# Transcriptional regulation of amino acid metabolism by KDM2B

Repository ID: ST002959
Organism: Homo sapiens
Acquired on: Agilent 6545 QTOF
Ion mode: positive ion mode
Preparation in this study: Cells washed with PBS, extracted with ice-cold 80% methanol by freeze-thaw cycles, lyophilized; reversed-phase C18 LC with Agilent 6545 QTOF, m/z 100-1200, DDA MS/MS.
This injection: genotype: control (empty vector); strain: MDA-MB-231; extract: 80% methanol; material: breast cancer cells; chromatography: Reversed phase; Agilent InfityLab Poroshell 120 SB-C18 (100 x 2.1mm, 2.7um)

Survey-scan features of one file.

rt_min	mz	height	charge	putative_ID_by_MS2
2.75	263.196	4.4e6	1	C12H27N2O4+
2.76	132.102	4.8e8	1
2.76	86.097	4.6e7	1
2.76	232.026	3.4e6	1
2.76	154.083	3.1e6	-
2.76	363.121	1.6e6	1
2.84	284.098	4.1e6	1
2.84	666.130	3.3e6	1
2.88	269.088	1.4e7	1	C10H12N4O5 [M+H]+
2.88	137.045	1.3e7	1
2.89	314.145	2.1e6	1
2.97	296.127	2.6e6	1
2.98	251.070	1.4e7	1	C8H15N2O5S+
3.02	294.154	3.3e6	1
3.03	221.149	1.7e6	1
3.10	194.048	2.5e7	1	C6H12NO4S+
3.16	104.964	1.7e6	-
3.23	178.963	1.9e6	-
3.27	499.115	2.4e6	1
3.40	144.048	2.8e6	-
3.51	205.015	1.9e6	-
3.72	194.048	1.7e6	-	C6H12NO4S+
3.81	247.128	1.7e6	1
3.98	166.086	5.3e8	1
3.98	120.081	1.2e8	1	C8H10N+
3.98	331.164	1.3e7	1	C18H23N2O4+
3.98	103.055	1.3e7	1
3.98	266.010	5.4e6	1
3.98	131.049	2.6e6	-
3.98	188.068	2.5e6	1
3.98	149.060	2.4e6	1
3.98	107.049	1.9e6	-
4.07	434.121	1.8e6	1	C16H24N3O9S+
4.17	328.138	2.0e6	1
4.27	163.976	4.8e6	-
4.28	232.154	7.9e7	1	C11H22NO4+
4.45	220.118	2.0e8	1
4.45	265.175	7.5e6	1
4.45	320.042	5.3e6	1
4.45	242.099	2.1e6	1
